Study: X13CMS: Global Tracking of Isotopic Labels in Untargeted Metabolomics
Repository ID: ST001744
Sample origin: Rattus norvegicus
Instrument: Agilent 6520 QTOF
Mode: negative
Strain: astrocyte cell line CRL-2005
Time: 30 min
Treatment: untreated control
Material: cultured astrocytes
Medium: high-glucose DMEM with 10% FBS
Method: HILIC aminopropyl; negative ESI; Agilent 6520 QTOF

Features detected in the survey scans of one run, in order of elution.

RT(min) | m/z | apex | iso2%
20.73 | 617.549 | 4.6e3 | -
20.73 | 765.440 | 4.0e3 | -
20.73 | 825.399 | 3.8e3 | -
20.75 | 678.502 | 9.5e3 | -
20.75 | 735.465 | 4.7e3 | -
20.75 | 646.533 | 4.2e3 | -
20.75 | 708.480 | 4.1e3 | -
20.75 | 856.373 | 2.9e3 | -
20.75 | 646.605 | 2.4e3 | -
20.75 | 732.510 | 2.3e3 | -
20.77 | 619.545 | 7.9e3 | -
20.77 | 649.523 | 7.5e3 | -
20.77 | 651.520 | 4.1e3 | -
20.77 | 969.305 | 2.6e3 | -
20.77 | 733.519 | 2.4e3 | -
20.77 | 768.435 | 2.4e3 | -
20.77 | 855.375 | 2.3e3 | -
20.78 | 648.525 | 7.4e3 | -
20.78 | 186.037 | 6.5e3 | -
20.78 | 738.457 | 5.9e3 | -
20.78 | 795.429 | 5.2e3 | -
20.78 | 882.362 | 3.9e3 | -
20.78 | 786.506 | 2.9e3 | -
20.78 | 851.412 | 2.4e3 | -
20.80 | 682.497 | 2.8e3 | -
20.80 | 802.410 | 2.4e3 | -
20.81 | 674.511 | 3.4e3 | -
20.81 | 740.454 | 2.7e3 | -
20.81 | 913.339 | 2.3e3 | -
20.83 | 590.565 | 7.5e3 | -
20.83 | 647.529 | 6.3e3 | -
20.84 | 709.479 | 3.3e3 | -
20.84 | 593.561 | 2.8e3 | -
20.84 | 885.357 | 2.3e3 | -
20.86 | 591.564 | 6.9e3 | -
20.86 | 556.595 | 5.7e3 | -
20.87 | 588.569 | 5.1e3 | -
20.87 | 624.538 | 3.0e3 | -
20.89 | 793.446 | 5.5e3 | -
20.89 | 263.049 | 2.4e3 | -
20.91 | 622.540 | 7.1e3 | -
20.91 | 800.410 | 5.5e3 | -
20.91 | 763.444 | 2.6e3 | -
20.92 | 566.579 | 5.3e3 | -
20.92 | 539.136 | 3.3e3 | -
20.92 | 906.483 | 2.4e3 | -
20.92 | 683.057 | 2.3e3 | -
20.94 | 96.968 | 8.5e3 | -
20.94 | 676.507 | 8.2e3 | -
20.94 | 515.735 | 2.5e3 | -
20.94 | 335.868 | 2.5e3 | -
20.95 | 679.500 | 4.5e3 | -
20.95 | 687.611 | 3.9e3 | -
20.95 | 559.593 | 2.9e3 | -
20.97 | 511.740 | 4.5e3 | -
20.97 | 867.478 | 3.8e3 | -
21.00 | 861.486 | 6.4e3 | -
21.00 | 571.696 | 3.3e3 | -
21.00 | 1030.249 | 3.1e3 | -
21.00 | 393.827 | 3.0e3 | -
21.00 | 713.034 | 3.0e3 | -
21.00 | 850.384 | 2.5e3 | -
21.00 | 714.033 | 2.4e3 | -
21.03 | 219.951 | 6.1e3 | -
21.03 | 453.782 | 4.7e3 | -
21.03 | 841.499 | 3.2e3 | -
21.03 | 262.982 | 2.7e3 | -
21.03 | 711.038 | 2.6e3 | -
21.05 | 616.550 | 6.2e3 | -
21.05 | 513.737 | 4.3e3 | -
21.05 | 859.489 | 3.7e3 | -
21.05 | 966.318 | 2.3e3 | -
21.06 | 625.098 | 2.6e3 | -
21.06 | 633.648 | 2.6e3 | -
21.06 | 624.099 | 2.5e3 | -
21.06 | 509.743 | 2.3e3 | -
21.08 | 629.653 | 5.7e3 | -
21.08 | 684.055 | 2.3e3 | -
21.09 | 395.823 | 4.8e3 | -
21.09 | 277.910 | 4.5e3 | -
21.09 | 627.655 | 4.1e3 | -
21.09 | 654.077 | 2.3e3 | -
21.11 | 863.483 | 7.5e3 | -
21.11 | 397.820 | 3.1e3 | -
21.11 | 685.613 | 2.8e3 | -
21.11 | 262.979 | 2.5e3 | -
21.12 | 221.949 | 3.9e3 | -
21.12 | 881.359 | 2.6e3 | -
21.14 | 140.011 | 1.0e4 | -
21.14 | 163.990 | 7.8e3 | -
21.14 | 865.480 | 5.9e3 | -
21.14 | 455.779 | 4.1e3 | -
21.16 | 279.907 | 4.6e3 | -
21.16 | 689.608 | 3.4e3 | -
21.16 | 569.698 | 3.0e3 | -
21.16 | 839.502 | 2.7e3 | -
21.16 | 675.511 | 2.3e3 | -
21.19 | 337.865 | 3.0e3 | -
21.20 | 631.650 | 4.2e3 | -
21.20 | 705.492 | 2.8e3 | -
21.20 | 451.784 | 2.8e3 | -
21.20 | 843.496 | 2.6e3 | -
21.23 | 712.036 | 3.4e3 | -
21.23 | 675.521 | 2.4e3 | -
21.25 | 210.929 | 4.5e3 | -
21.27 | 36.967 | 1.0e4 | -
21.27 | 592.563 | 4.7e3 | -
21.30 | 881.371 | 2.5e3 | -
21.36 | 822.409 | 2.6e3 | -
21.39 | 498.635 | 8.2e3 | -
21.41 | 508.621 | 3.8e3 | -
21.42 | 786.507 | 3.2e3 | -
21.47 | 382.719 | 8.2e3 | -
21.47 | 782.515 | 2.5e3 | -
21.48 | 390.707 | 4.0e3 | -
21.48 | 102.957 | 2.8e3 | -
21.50 | 388.710 | 1.0e4 | -
21.50 | 214.835 | 3.5e3 | -
21.50 | 274.791 | 3.4e3 | -
21.52 | 448.665 | 7.2e3 | -
21.53 | 440.677 | 9.7e3 | -
21.53 | 787.472 | 5.0e3 | -
21.53 | 501.638 | 3.9e3 | -
21.53 | 531.608 | 3.6e3 | -
21.53 | 784.511 | 3.3e3 | -
21.53 | 332.749 | 2.9e3 | -
21.55 | 559.591 | 3.9e3 | -
21.56 | 131.045 | 3.8e3 | -
21.58 | 506.624 | 1.1e4 | -
21.58 | 785.486 | 3.2e3 | -
21.59 | 789.471 | 5.8e3 | -
21.59 | 563.584 | 3.0e3 | -
21.59 | 533.605 | 2.8e3 | -
21.59 | 499.665 | 2.5e3 | -
21.62 | 788.481 | 3.0e3 | -
21.64 | 530.610 | 2.9e3 | -
21.66 | 503.629 | 4.4e3 | -
21.67 | 330.752 | 1.0e4 | -
21.67 | 532.607 | 3.4e3 | -
21.67 | 497.674 | 2.8e3 | -
21.72 | 263.052 | 2.3e3 | -
21.81 | 812.391 | 5.9e3 | -
21.81 | 214.034 | 2.6e3 | -
21.83 | 814.389 | 3.8e3 | -
21.83 | 806.405 | 2.3e3 | -
21.84 | 810.393 | 6.3e3 | -
21.84 | 181.037 | 3.2e3 | -
21.84 | 805.441 | 2.3e3 | -
21.86 | 808.398 | 4.8e3 | -
21.86 | 636.517 | 3.9e3 | 64
21.86 | 269.978 | 2.2e3 | -
21.88 | 580.555 | 5.3e3 | -
21.88 | 634.520 | 3.5e3 | -
21.88 | 816.405 | 2.3e3 | -
21.89 | 518.603 | 1.0e4 | -
21.89 | 576.561 | 1.0e4 | 85
21.89 | 574.564 | 6.4e3 | -
21.89 | 522.597 | 4.5e3 | -
21.89 | 456.651 | 4.0e3 | -
21.89 | 464.639 | 3.1e3 | -
21.89 | 514.609 | 2.8e3 | -
21.89 | 694.476 | 2.7e3 | 63
21.91 | 458.648 | 8.8e3 | -
21.91 | 520.600 | 8.6e3 | -
21.91 | 826.368 | 4.9e3 | -
21.91 | 582.552 | 2.4e3 | -
21.92 | 516.606 | 7.8e3 | -
21.92 | 828.365 | 4.8e3 | -
21.92 | 830.365 | 3.3e3 | -
21.94 | 460.645 | 9.8e3 | -
21.94 | 462.642 | 7.0e3 | -
21.94 | 824.372 | 3.8e3 | -
21.94 | 119.038 | 2.3e3 | -
21.95 | 344.728 | 7.9e3 | -
21.95 | 402.686 | 7.1e3 | -
21.95 | 400.689 | 6.9e3 | -
21.95 | 590.537 | 4.7e3 | -
21.95 | 404.684 | 4.3e3 | -
21.95 | 654.486 | 2.4e3 | -
21.97 | 398.692 | 3.2e3 | -
21.98 | 534.577 | 8.5e3 | -
21.98 | 532.580 | 6.1e3 | -
21.98 | 842.341 | 3.8e3 | -
21.98 | 346.726 | 3.8e3 | -
21.98 | 606.523 | 3.5e3 | -
21.98 | 650.494 | 3.3e3 | 97
21.98 | 598.529 | 2.3e3 | -
21.98 | 648.497 | 2.3e3 | -
22.00 | 342.732 | 9.4e3 | -
22.00 | 592.535 | 7.8e3 | 90
22.00 | 596.529 | 4.2e3 | -
22.00 | 538.572 | 3.7e3 | -
22.02 | 476.619 | 8.1e3 | -
22.02 | 340.734 | 4.4e3 | -
22.02 | 480.613 | 3.1e3 | -
22.02 | 530.582 | 2.4e3 | -
22.02 | 838.350 | 2.3e3 | -
22.03 | 536.574 | 6.8e3 | -
22.03 | 844.339 | 4.3e3 | -
22.03 | 858.316 | 3.4e3 | -
